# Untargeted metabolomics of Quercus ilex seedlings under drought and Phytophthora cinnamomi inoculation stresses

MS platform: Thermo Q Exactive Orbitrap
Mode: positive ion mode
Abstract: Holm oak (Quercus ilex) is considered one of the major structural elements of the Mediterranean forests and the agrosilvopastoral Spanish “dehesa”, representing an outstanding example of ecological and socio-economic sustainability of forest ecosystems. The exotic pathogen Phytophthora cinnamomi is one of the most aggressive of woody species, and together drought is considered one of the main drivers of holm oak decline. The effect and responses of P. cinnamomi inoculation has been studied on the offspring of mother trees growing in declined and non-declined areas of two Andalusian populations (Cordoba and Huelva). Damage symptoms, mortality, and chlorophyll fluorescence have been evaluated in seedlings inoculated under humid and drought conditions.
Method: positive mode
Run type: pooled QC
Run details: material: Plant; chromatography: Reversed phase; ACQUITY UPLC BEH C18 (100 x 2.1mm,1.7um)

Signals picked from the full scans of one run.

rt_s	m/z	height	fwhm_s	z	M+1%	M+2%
373	225.148	7.2e6	5	1	12	-
373	211.093	4.1e6	3	-	-	-
373	471.219	2.1e6	10	1	24	-
373	220.130	1.6e6	3	-	-	-
373	325.128	1.6e6	5	-	-	-
373	209.114	1.2e6	3	-	-	-
373	198.149	9.1e5	3	-	-	-
374	563.209	6.9e6	3	-	-	-
374	463.325	5.9e6	3	1	25	-
374	165.091	4.7e6	4	1	10	-
374	441.343	3.9e6	3	-	-	-
374	399.271	3.6e6	6	1	20	-
374	503.209	2.9e6	4	1	22	50
374	241.143	2.5e6	4	-	-	-
374	131.049	2.2e6	9	-	-	-
374	461.198	1.9e6	4	-	-	-
374	172.978	1.8e6	53	-	-	-
374	217.143	1.5e6	3	-	-	-
374	699.282	1.2e6	4	-	-	-
374	263.125	1.0e6	3	-	-	-
374	377.159	9.6e5	5	-	-	-
374	187.132	9.2e5	7	-	-	-
374	109.101	8.7e6	4	1	10	-
374	517.225	3.9e6	6	1	26	-
374	247.130	3.8e6	5	-	-	-
374	249.146	2.5e6	5	-	-	-
374	227.164	2.3e6	5	-	-	-
374	155.106	2.2e6	4	-	-	-
374	453.172	1.4e6	6	-	-	-
374	113.059	1.1e6	4	-	-	-
374	421.146	9.8e5	4	-	-	-
374	799.277	9.3e5	4	-	-	-
374	229.140	8.9e5	3	-	-	-
375	473.339	8.9e6	3	2	48	-
375	395.203	8.7e6	4	-	-	-
375	165.127	6.0e6	3	1	10	-
375	211.169	5.5e6	5	1	13	-
375	333.190	4.5e6	4	1	17	-
375	350.217	3.7e6	6	-	-	-
375	171.138	3.2e6	9	-	-	-
375	404.227	2.2e6	3	-	-	-
375	407.792	1.8e6	2	-	-	-
375	495.243	1.7e6	4	-	-	-
375	449.107	1.7e6	4	-	-	-
375	378.248	1.6e6	3	-	-	-
375	189.127	1.6e6	6	-	-	-
375	575.267	1.4e6	3	-	-	-
375	465.232	1.4e6	11	-	-	-
375	325.162	1.2e6	5	-	-	-
375	417.142	1.0e6	4	-	-	-
376	396.801	5.3e6	3	2	50	-
376	475.214	4.5e6	4	1	21	-
376	356.254	2.8e6	3	-	-	-
376	453.232	2.4e6	4	-	-	-
376	223.133	2.0e6	4	-	-	-
376	769.266	1.4e6	4	-	-	-
376	313.164	1.1e6	5	-	-	-
376	205.122	1.1e6	4	-	-	-
377	269.069	5.4e6	5	-	-	-
377	75.499	2.5e6	2	-	-	-
377	216.195	2.0e6	5	-	-	-
377	131.085	1.1e6	4	-	-	-
377	302.080	1.0e6	3	-	-	-
378	77.941	4.9e6	3	-	-	-
378	367.217	3.6e6	3	-	-	-
378	724.568	3.5e6	5	1	43	-
378	125.059	3.1e6	5	-	-	-
378	109.065	2.9e6	5	-	-	-
378	340.782	2.2e6	3	-	-	-
378	717.466	2.0e6	4	1	46	-
378	369.216	2.0e6	4	-	-	-
378	75.610	1.9e6	3	-	-	-
378	81.070	1.7e6	5	-	-	-
378	199.132	1.4e6	4	-	-	-
378	763.463	1.2e6	4	-	-	-
378	152.143	1.1e6	4	-	-	-
378	340.788	1.0e6	3	-	-	-
378	372.213	1.0e6	3	-	-	-
378	79.054	9.2e5	4	-	-	-
378	696.537	6.8e6	4	1	39	-
378	93.070	5.8e6	6	1	7	-
378	75.499	5.6e6	4	-	-	-
378	77.943	5.2e6	4	-	-	-
378	368.219	4.2e6	4	2	58	-
378	366.714	4.2e6	3	1	18	-
378	382.728	3.2e6	3	2	44	-
378	170.154	3.2e6	5	-	-	-
378	698.484	3.0e6	3	2	78	-
378	85.064	2.3e6	5	-	-	-
378	211.130	2.2e6	4	-	-	-
378	114.091	2.1e6	4	-	-	-
378	78.053	1.8e6	5	-	-	-
378	78.054	1.7e6	5	-	-	-
378	239.112	1.2e6	5	-	-	-
378	371.215	1.1e6	3	-	-	-
378	415.703	1.1e6	3	-	-	-
378	361.229	8.9e5	3	-	-	-
379	253.143	6.4e6	3	1	20	-
379	255.090	5.8e6	6	1	14	-
379	77.941	5.1e6	4	-	-	-
379	419.169	4.5e6	4	1	32	-
379	271.154	3.8e6	3	-	-	-
379	167.143	3.8e6	5	-	-	-
379	441.151	3.7e6	3	1	26	-
379	265.107	3.1e6	4	-	-	-
379	306.191	2.8e6	3	-	-	-
379	235.133	2.0e6	3	-	-	-
379	95.085	2.0e6	6	-	-	-
379	239.164	1.4e6	5	-	-	-
379	217.122	1.2e6	4	-	-	-
379	91.054	1.2e6	5	-	-	-
379	357.187	1.1e6	3	-	-	-
379	205.086	1.1e6	5	-	-	-
379	287.236	1.0e6	3	-	-	-
380	491.118	4.0e6	4	-	-	-
380	97.065	3.0e6	4	-	-	-
380	287.055	1.5e6	4	-	-	-
381	191.143	4.7e6	4	-	-	-
381	513.100	1.4e6	3	-	-	-
381	371.206	1.1e6	5	-	-	-
381	657.251	1.1e6	3	-	-	-
382	447.183	3.9e6	4	1	19	-
382	202.143	3.2e6	3	-	-	-
382	247.130	3.2e6	5	1	15	-
382	413.214	2.6e6	3	-	-	-
382	241.143	2.6e6	4	-	-	-
382	669.272	2.4e6	5	-	-	-
382	371.148	2.4e6	9	1	21	-
382	433.206	1.5e6	14	1	22	-
382	415.195	1.5e6	14	1	20	-
382	411.140	1.2e6	4	-	-	-
382	511.178	1.2e6	3	-	-	-
382	399.271	7.5e6	4	1	23	-
382	211.169	6.9e6	4	1	15	-
382	471.219	4.6e6	4	1	24	-
382	389.159	4.1e6	4	1	21	-
382	489.230	4.1e6	4	1	22	-
382	595.235	3.7e6	3	1	30	-
382	323.258	3.1e6	3	-	-	-
382	515.245	2.4e6	4	1	29	-
382	609.230	2.3e6	4	-	-	-
382	731.503	2.2e6	3	-	-	-
382	339.251	1.7e6	3	-	-	-
382	429.151	1.7e6	3	-	-	-
382	567.204	1.7e6	3	-	-	-
382	385.183	1.2e6	3	-	-	-
382	467.248	1.2e6	6	-	-	-
382	529.261	1.1e6	3	-	-	-
382	625.246	1.0e6	5	-	-	-
382	590.280	9.5e5	3	-	-	-
382	463.157	8.6e5	2	-	-	-
383	251.161	6.4e6	4	1	12	-
383	473.198	4.1e6	3	-	-	-
383	511.141	3.1e6	3	-	-	-
383	209.114	2.5e6	3	-	-	-
383	145.086	2.5e6	4	-	-	-
383	509.162	2.4e6	3	-	-	-
383	335.133	2.2e6	4	-	-	-
383	267.156	2.0e6	4	-	-	-
383	183.138	1.7e6	4	-	-	-
383	341.138	1.5e6	4	-	-	-
383	191.091	1.2e6	4	-	-	-
383	349.149	1.2e6	4	-	-	-
383	506.186	1.1e6	3	-	-	-
383	274.237	1.1e6	3	-	-	-
383	581.219	9.4e5	3	-	-	-
383	571.235	8.6e5	5	-	-	-
384	639.240	3.2e6	3	1	37	-
384	211.130	3.0e6	3	-	-	-
384	523.178	1.6e6	4	1	26	-
384	521.198	1.3e6	8	1	30	-
384	357.188	9.8e5	3	-	-	-
385	247.094	9.1e6	3	1	12	-
385	229.086	5.1e6	4	-	-	-
385	509.258	3.4e6	4	1	25	-
385	415.172	2.3e6	2	-	-	-
385	399.235	2.0e6	4	-	-	-
385	597.212	1.6e6	3	-	-	-
385	563.245	1.6e6	3	-	-	-
385	274.106	1.2e6	3	-	-	-
385	526.285	1.2e6	4	-	-	-
385	123.044	9.2e5	5	-	-	-
385	225.112	8.6e5	3	-	-	-
386	351.225	3.3e6	3	-	-	-
386	397.219	3.1e6	3	1	20	-
386	329.243	2.5e6	3	-	-	-
386	185.117	1.8e6	4	-	-	-
386	195.174	1.7e6	4	-	-	-
386	213.184	1.6e6	3	-	-	-
386	111.080	1.4e6	4	-	-	-
386	234.206	1.3e6	3	-	-	-
386	529.881	6.4e6	4	2	59	-
386	196.003	6.0e6	323	-	-	-
386	118.979	5.9e6	185	-	-	-
386	518.890	5.4e6	3	2	55	-
386	427.193	4.4e6	7	1	22	-
386	611.139	3.1e6	4	1	34	-
386	502.227	1.5e6	3	-	-	-
386	633.120	1.5e6	3	1	29	-
386	519.241	9.1e5	6	-	-	-
387	609.229	7.2e6	4	1	37	-
387	227.164	6.5e6	4	1	14	-
387	172.133	6.2e6	3	-	-	-
387	359.148	6.2e6	3	1	22	-
387	453.343	4.8e6	3	2	47	-
387	491.117	4.2e6	3	1	28	-
387	361.164	3.4e6	3	-	-	-
387	272.221	3.3e6	3	-	-	-
387	244.190	2.9e6	3	-	-	-
387	513.099	2.8e6	3	-	-	-
387	491.188	2.8e6	4	1	26	-
387	186.148	2.7e6	3	-	-	-
387	464.334	2.2e6	3	2	62	-
387	187.133	2.1e6	6	-	-	-
387	521.162	1.4e6	4	-	-	-
387	371.206	1.4e6	4	-	-	-
387	406.243	1.3e6	3	-	-	-
387	153.091	9.5e5	5	-	-	-
387	397.255	9.3e5	8	-	-	-
387	429.210	8.7e5	11	-	-	-
388	537.193	5.5e6	6	1	24	-
388	371.167	4.5e6	6	1	18	-
388	503.245	2.2e6	5	1	28	-
388	399.141	2.0e6	4	-	-	-
388	327.158	1.9e6	3	-	-	-
388	377.159	1.9e6	3	-	-	-
388	545.220	1.8e6	4	-	-	-
388	345.169	1.5e6	3	-	-	-
388	457.204	1.5e6	8	-	-	-
388	524.248	1.4e6	3	-	-	-
388	575.266	1.3e6	4	-	-	-
388	366.212	1.1e6	5	-	-	-
388	547.214	8.7e5	5	-	-	-
389	109.101	7.5e6	4	-	-	-
389	155.106	6.9e6	4	1	9	-
389	399.271	6.7e6	7	1	20	-
389	183.101	6.6e6	3	-	-	-
389	529.204	5.2e6	4	1	29	-
389	393.188	3.6e6	4	1	18	-
389	137.096	3.5e6	4	-	-	-
389	567.241	2.9e6	4	1	27	-
389	197.117	2.5e6	4	-	-	-
389	287.125	2.5e6	3	-	-	-
389	137.132	2.3e6	9	-	-	-
389	218.138	2.0e6	3	-	-	-
389	215.128	1.7e6	3	-	-	-
389	377.289	1.4e6	7	1	26	-
389	331.174	1.3e6	5	-	-	-
389	385.183	1.2e6	4	-	-	-
390	355.172	6.4e6	7	-	-	-
390	227.127	5.1e6	3	-	-	-
390	177.163	2.4e6	4	-	-	-
390	173.132	9.9e5	7	-	-	-
390	245.138	9.4e5	3	-	-	-
391	487.214	7.0e6	5	1	23	-
391	155.143	2.5e6	6	-	-	-
391	195.135	2.4e6	4	-	-	-
391	241.203	1.8e6	3	2	38	-
391	399.199	1.5e6	3	-	-	-
391	453.172	1.5e6	7	-	-	-
391	563.339	9.2e5	6	-	-	-
391	203.179	4.0e6	4	-	-	-
391	519.219	3.6e6	3	-	-	-
391	555.277	3.5e6	3	1	29	-
391	239.200	2.0e6	3	-	-	-
391	613.246	1.8e6	3	-	-	-
391	221.190	1.5e6	4	-	-	-
391	571.235	1.3e6	3	-	-	-
391	597.230	9.8e5	3	-	-	-
391	481.168	9.6e5	7	-	-	-
391	423.235	9.0e5	3	-	-	-
391	529.168	8.6e5	4	-	-	-
392	401.287	4.4e6	8	1	24	-
392	509.199	1.3e6	3	-	-	-
393	455.189	5.2e6	3	1	24	-
393	335.133	3.8e6	4	-	-	-
393	145.086	3.1e6	4	-	-	-
393	531.219	3.1e6	3	1	27	-
393	349.149	2.8e6	3	-	-	-
393	229.119	2.6e6	3	-	-	-
393	609.230	2.4e6	3	-	-	-
393	256.077	1.7e6	3	-	-	-
393	511.157	1.7e6	2	-	-	-
393	526.264	1.5e6	3	-	-	-
393	441.209	1.3e6	10	-	-	-
393	191.091	1.3e6	3	-	-	-
393	459.219	1.2e6	4	-	-	-
393	559.235	1.0e6	3	-	-	-
393	253.101	1.0e6	2	-	-	-
393	249.110	9.9e5	6	-	-	-
393	529.224	9.3e5	2	-	-	-
393	541.225	9.0e5	7	-	-	-
393	293.101	8.9e5	3	-	-	-
394	271.085	3.1e6	6	-	-	-
394	467.248	2.5e6	5	1	25	-
394	576.409	2.5e6	3	-	-	-
394	254.211	2.3e6	3	-	-	-
394	333.190	2.2e6	3	-	-	-
394	350.217	1.4e6	3	-	-	-
394	345.154	1.4e6	4	-	-	-
394	303.111	1.1e6	3	-	-	-
394	277.717	1.0e6	3	-	-	-
394	667.235	8.8e5	3	-	-	-
395	201.148	9.4e6	3	1	13	-
395	165.127	7.3e6	4	-	-	-
395	151.111	6.2e6	5	-	-	-
395	109.065	2.7e6	4	-	-	-
395	379.305	2.7e6	5	-	-	-
395	147.044	2.6e6	6	-	-	-
395	133.101	2.2e6	5	-	-	-
395	183.138	2.2e6	4	-	-	-
395	125.096	2.1e6	5	-	-	-
395	361.294	1.5e6	5	-	-	-
395	309.096	1.4e6	6	-	-	-
395	327.143	9.3e5	6	-	-	-
395	423.256	6.2e6	4	2	66	-
395	424.761	5.7e6	4	2	45	-
395	439.269	3.6e6	4	2	45	-
395	88.063	3.2e6	3	-	-	-
395	99.199	3.0e6	4	-	-	-
395	88.065	2.9e6	4	-	-	-
395	419.329	2.6e6	4	2	71	-
395	427.756	2.0e6	4	-	-	-
395	90.617	1.4e6	4	-	-	-
395	830.550	1.4e6	4	-	-	-
395	401.158	1.3e6	6	-	-	-
395	99.324	1.2e6	3	-	-	-
395	417.770	1.1e6	3	-	-	-
395	876.545	9.3e5	3	-	-	-
396	809.621	3.7e6	4	1	53	-
396	90.506	3.6e6	5	-	-	-
396	90.508	3.4e6	5	-	-	-
396	837.652	2.2e6	5	1	53	14
396	575.432	1.9e6	3	2	70	-
396	90.619	1.5e6	4	-	-	-
396	430.321	1.2e6	5	2	58	-
396	403.790	1.1e6	3	-	-	-
396	383.956	1.0e6	3	-	-	-
396	551.269	9.7e5	4	-	-	-
396	449.767	8.8e5	5	2	54	-
397	193.120	6.7e6	5	-	-	-
397	523.274	4.1e6	3	1	32	-
397	417.153	1.1e6	9	-	-	-
397	540.301	9.0e5	2	-	-	-
398	247.130	4.3e6	4	-	-	-
398	545.256	4.3e6	8	1	28	-
398	225.148	3.3e6	4	1	15	-
398	509.885	2.3e6	3	-	-	-
398	469.338	1.4e6	4	-	-	-
398	242.175	1.3e6	4	-	-	-
398	520.876	9.6e5	4	2	59	-
398	241.104	8.7e5	5	-	-	-
399	179.143	5.4e6	6	-	-	-
399	359.148	2.9e6	4	-	-	-
399	395.793	2.2e6	4	2	43	-
399	389.159	1.9e6	4	-	-	-
399	491.320	1.9e6	3	-	-	-
399	361.164	1.7e6	5	-	-	-
399	844.587	1.3e6	3	1	47	-
399	452.191	1.1e6	3	-	-	-
399	637.224	1.0e6	6	-	-	-
399	487.214	4.9e6	4	1	25	-
399	137.132	3.7e6	4	-	-	-
399	561.230	3.3e6	4	1	29	-
399	193.086	3.1e6	6	1	12	-
399	167.070	2.8e6	5	-	-	-
399	609.230	2.7e6	3	1	33	-
399	129.054	2.5e6	11	-	-	-
399	455.188	2.3e6	10	1	18	-
399	333.190	2.1e6	4	-	-	-
399	195.135	2.1e6	3	-	-	-
399	350.217	1.8e6	4	-	-	-
399	272.222	1.6e6	2	-	-	-
399	535.251	1.5e6	4	-	-	-
399	244.190	1.4e6	6	-	-	-
399	529.167	1.3e6	3	-	-	-
399	525.194	1.1e6	5	-	-	-
400	399.271	6.1e6	4	1	24	-
400	611.245	4.8e6	3	1	32	-
400	251.161	3.6e6	5	-	-	-
400	441.209	2.2e6	6	1	25	-
400	117.091	2.0e6	29	-	-	-
400	238.141	1.1e6	3	-	-	-
401	607.214	3.4e6	4	-	-	-
401	250.077	3.2e6	7	-	-	-
401	835.313	2.2e6	4	-	-	-
401	387.143	1.2e6	6	-	-	-
401	371.148	1.2e6	6	-	-	-
402	105.070	4.3e6	4	-	-	-
402	122.072	4.2e6	3	-	-	-
402	397.183	3.0e6	5	1	21	-
402	117.070	2.5e6	3	-	-	-
402	391.136	2.3e6	3	-	-	-
402	577.224	2.2e6	3	-	-	-
402	265.140	2.2e6	4	-	-	-
402	277.128	2.0e6	3	-	-	-
402	107.049	1.8e6	4	-	-	-
402	354.150	1.8e6	3	-	-	-
402	237.184	1.8e6	4	-	-	-
402	115.054	1.3e6	3	-	-	-
